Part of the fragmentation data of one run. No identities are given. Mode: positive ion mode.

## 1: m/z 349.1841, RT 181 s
349.184 (100), 199.133 (11), 288.217 (4), 303.181 (2), 109.101 (2)

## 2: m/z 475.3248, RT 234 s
475.325 (100), 421.237 (6)

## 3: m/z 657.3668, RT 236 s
657.367 (100)

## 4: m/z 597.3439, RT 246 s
597.345 (100)

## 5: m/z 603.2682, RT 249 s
415.164 (100), 245.070 (61), 227.058 (46), 263.081 (27), 416.167 (22), 246.070 (7), 417.165 (5), 264.085 (4), 433.171 (3), 600.349 (3), 265.083 (3)

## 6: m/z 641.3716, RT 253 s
641.372 (100), 641.009 (1)

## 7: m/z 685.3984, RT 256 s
685.397 (100), 684.250 (1)

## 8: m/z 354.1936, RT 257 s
354.196 (100), 133.087 (56)

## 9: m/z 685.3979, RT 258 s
685.398 (100)

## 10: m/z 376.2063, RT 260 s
376.207 (100), 375.233 (92)

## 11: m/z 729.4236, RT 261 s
729.424 (100), 133.085 (2)

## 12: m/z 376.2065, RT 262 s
375.235 (100), 376.205 (41), 376.242 (22)

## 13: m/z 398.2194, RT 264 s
398.221 (100), 177.112 (7), 133.085 (6), 354.194 (5)

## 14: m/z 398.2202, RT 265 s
398.219 (100), 133.085 (9), 144.076 (9), 305.154 (8), 166.086 (7), 331.172 (7)

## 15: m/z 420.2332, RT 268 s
420.233 (100), 133.088 (5), 233.071 (4), 177.111 (4), 417.217 (3), 111.039 (3), 261.126 (3), 417.732 (3), 177.085 (3)

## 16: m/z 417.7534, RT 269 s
144.077 (100), 133.087 (65), 277.097 (47), 196.085 (42), 233.069 (41), 177.110 (38), 321.124 (35), 349.183 (26), 393.212 (25), 409.165 (24), 189.041 (21), 202.120 (21), 305.159 (21), 199.098 (20), 251.078 (20), 166.093 (20)

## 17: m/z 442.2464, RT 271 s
442.246 (100), 177.112 (9), 439.739 (5), 133.087 (4), 440.241 (3), 111.043 (2), 144.077 (2), 233.072 (2), 277.091 (2), 393.211 (2), 166.091 (2), 287.151 (2)

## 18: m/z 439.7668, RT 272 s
133.087 (100), 177.112 (75), 166.090 (71), 218.098 (64), 144.075 (55), 189.044 (55), 221.138 (54), 277.095 (50), 287.144 (45), 233.069 (45), 145.014 (44), 305.159 (44), 174.073 (39), 199.096 (38), 207.057 (37), 196.086 (35), 265.168 (35), 393.215 (31)

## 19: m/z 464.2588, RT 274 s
464.259 (100), 133.085 (8), 199.095 (3), 461.251 (3), 177.113 (3), 111.041 (3), 233.064 (2), 393.208 (2), 462.246 (2), 462.755 (2), 144.076 (2), 461.753 (2), 331.166 (2), 261.137 (2)

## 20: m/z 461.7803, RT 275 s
133.087 (100), 166.090 (81), 144.076 (53), 177.113 (49), 221.136 (36), 321.119 (34), 199.093 (33), 233.071 (33), 189.047 (31), 437.231 (29), 207.056 (27), 393.210 (24)

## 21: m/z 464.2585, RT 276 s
464.259 (100), 462.260 (11), 240.115 (6), 461.752 (6), 437.229 (5)

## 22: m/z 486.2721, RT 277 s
486.272 (100), 177.112 (6), 144.075 (5), 133.086 (5), 483.261 (4), 483.769 (3), 166.091 (3), 233.069 (2), 484.255 (2), 393.206 (2), 221.143 (2), 331.176 (2), 347.170 (2)

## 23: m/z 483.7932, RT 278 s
177.114 (100), 144.077 (74), 133.088 (70), 481.259 (43), 188.104 (33), 482.262 (30), 189.039 (27), 463.255 (26), 251.078 (25), 277.093 (21), 437.245 (20), 349.179 (19), 375.206 (19)

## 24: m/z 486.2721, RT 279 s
486.272 (100), 133.086 (8), 177.113 (6), 483.266 (5), 166.087 (5), 144.074 (4), 483.758 (4)

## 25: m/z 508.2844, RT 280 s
508.285 (100), 177.112 (9), 133.086 (6), 144.077 (5), 166.088 (3), 505.282 (3), 199.094 (3), 178.120 (2), 134.092 (2), 506.292 (2), 221.142 (2)

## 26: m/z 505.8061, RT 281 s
133.085 (100), 177.111 (73), 144.077 (70), 393.208 (40), 188.103 (40), 265.166 (37), 155.098 (37), 349.175 (37), 102.068 (33), 221.142 (32), 482.273 (28)

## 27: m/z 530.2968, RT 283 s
530.298 (100), 133.086 (8), 177.113 (6), 144.076 (5), 210.116 (4), 527.290 (3), 221.135 (3), 188.098 (3), 527.797 (2), 393.210 (2), 166.088 (2)

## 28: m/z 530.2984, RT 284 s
530.298 (100), 144.077 (6), 133.085 (6), 527.785 (6), 177.116 (4), 527.297 (3), 481.258 (3)

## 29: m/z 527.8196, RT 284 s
177.115 (100), 133.085 (74), 144.077 (71), 525.297 (57), 221.138 (54)

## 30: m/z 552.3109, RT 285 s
552.310 (100), 133.085 (11), 144.075 (4), 177.110 (4), 550.299 (4), 549.302 (3)

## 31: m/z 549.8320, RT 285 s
177.113 (100), 188.101 (83), 144.077 (69), 133.087 (65), 134.089 (63), 166.091 (62), 115.964 (53), 393.215 (52)

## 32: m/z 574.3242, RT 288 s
574.324 (100), 133.086 (11), 144.074 (7), 571.319 (6)

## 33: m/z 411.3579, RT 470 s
153.055 (100), 170.081 (87), 152.070 (38), 124.077 (18), 125.060 (17), 169.096 (14), 171.085 (14), 299.231 (14), 154.056 (13), 187.107 (11), 282.207 (9), 281.215 (9), 97.063 (5), 109.064 (5)

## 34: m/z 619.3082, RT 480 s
619.309 (100), 499.358 (8), 617.362 (3), 500.367 (2), 539.345 (2)

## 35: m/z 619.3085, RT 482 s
619.308 (100), 499.362 (12), 500.360 (5), 177.112 (2), 133.088 (2)

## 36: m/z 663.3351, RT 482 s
663.335 (100), 543.385 (6), 661.389 (5), 544.389 (3), 563.407 (3)

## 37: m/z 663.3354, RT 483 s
663.335 (100), 543.387 (8), 661.394 (5), 544.387 (3), 561.390 (2), 563.399 (2)

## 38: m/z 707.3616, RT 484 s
707.361 (100), 607.428 (7), 587.413 (4), 606.419 (4)

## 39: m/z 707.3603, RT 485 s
707.361 (100), 606.418 (3), 607.427 (3), 705.419 (3), 587.402 (3), 133.088 (3), 605.421 (3)

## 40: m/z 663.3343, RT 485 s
663.335 (100), 661.394 (10), 543.382 (7), 561.388 (6), 371.170 (6), 133.088 (5), 544.395 (5)

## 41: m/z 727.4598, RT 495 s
727.458 (100)

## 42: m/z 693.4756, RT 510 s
693.474 (100)

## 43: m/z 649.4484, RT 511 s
649.450 (100), 649.360 (2)

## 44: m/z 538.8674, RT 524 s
340.321 (100), 144.082 (96), 133.087 (85), 283.264 (78), 341.321 (63), 166.089 (53), 333.187 (49), 289.158 (47), 215.132 (43), 463.251 (38), 334.190 (38), 188.099 (37), 123.117 (32)

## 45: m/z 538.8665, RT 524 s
133.086 (100), 177.113 (93), 215.127 (90), 283.261 (81), 340.321 (74), 144.078 (65), 333.190 (55), 377.216 (50), 166.092 (45), 289.170 (40), 366.337 (35)

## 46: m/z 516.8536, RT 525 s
283.264 (100), 187.134 (92), 284.267 (35), 514.445 (28), 133.084 (24), 177.112 (22), 289.164 (18), 333.186 (15), 188.135 (14), 124.078 (14), 166.089 (13), 199.092 (11), 375.203 (10), 144.074 (9), 413.289 (9), 515.349 (9)

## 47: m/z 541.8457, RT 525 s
541.842 (100), 215.127 (81), 283.261 (70), 340.326 (18), 284.269 (16), 377.215 (13), 144.076 (11), 329.207 (11), 333.189 (10), 133.087 (9), 341.324 (9)

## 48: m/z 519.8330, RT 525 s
519.832 (100), 517.367 (30), 359.207 (22), 177.110 (16), 162.994 (14), 375.208 (14), 333.184 (13), 166.090 (13), 144.073 (9), 167.090 (8), 341.235 (8)

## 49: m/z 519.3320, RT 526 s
519.332 (100), 144.076 (12), 221.139 (12), 133.084 (11), 289.160 (9), 375.212 (9), 517.369 (8), 162.990 (7), 357.211 (6), 178.985 (6), 359.204 (6), 377.216 (5), 333.184 (5)

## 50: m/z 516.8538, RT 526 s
187.132 (100), 283.262 (88), 177.113 (74), 514.447 (45), 284.266 (42), 133.085 (41), 377.215 (32), 333.190 (30), 144.077 (19), 188.136 (18), 221.141 (17), 160.974 (16)

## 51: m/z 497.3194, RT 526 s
497.318 (100), 177.111 (8), 133.085 (8), 144.076 (5), 427.214 (5), 357.217 (5), 333.184 (5), 221.141 (4), 166.093 (4), 283.258 (4), 178.115 (3)

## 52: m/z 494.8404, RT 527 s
144.076 (100), 133.087 (76), 333.187 (74), 177.112 (61), 166.089 (37), 289.163 (32), 221.141 (30), 188.103 (23), 331.175 (22)

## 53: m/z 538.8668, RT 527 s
283.263 (100), 215.128 (98), 125.096 (5), 284.266 (3)

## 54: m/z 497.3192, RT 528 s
497.318 (100), 177.112 (11), 133.085 (7), 144.076 (6), 289.154 (6), 481.260 (5), 377.214 (5), 283.257 (5)

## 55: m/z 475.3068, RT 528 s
475.308 (100), 333.188 (11), 472.301 (8), 472.795 (7), 473.339 (7), 177.114 (7), 133.086 (6), 419.223 (5), 377.220 (5)

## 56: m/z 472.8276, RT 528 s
333.189 (100), 177.113 (83), 144.076 (82), 133.086 (74), 334.203 (48), 377.219 (37), 221.135 (36), 166.090 (34), 378.214 (34)

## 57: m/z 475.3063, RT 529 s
475.306 (100), 472.304 (10), 377.217 (10), 473.341 (8), 333.187 (8), 144.079 (7), 177.113 (6), 133.086 (5)

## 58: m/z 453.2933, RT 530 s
453.293 (100), 450.794 (10), 133.088 (8), 334.189 (8), 333.193 (8)

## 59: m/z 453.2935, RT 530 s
453.292 (100), 177.111 (10)

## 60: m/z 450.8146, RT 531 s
369.298 (100), 370.300 (26), 133.087 (8), 377.215 (8), 333.188 (7), 166.088 (6), 437.247 (5), 371.304 (5)

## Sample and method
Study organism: Homo sapiens
Instrument: maXis
Health: no asthma
Material: child mattress dust
Study: Mattress Dust
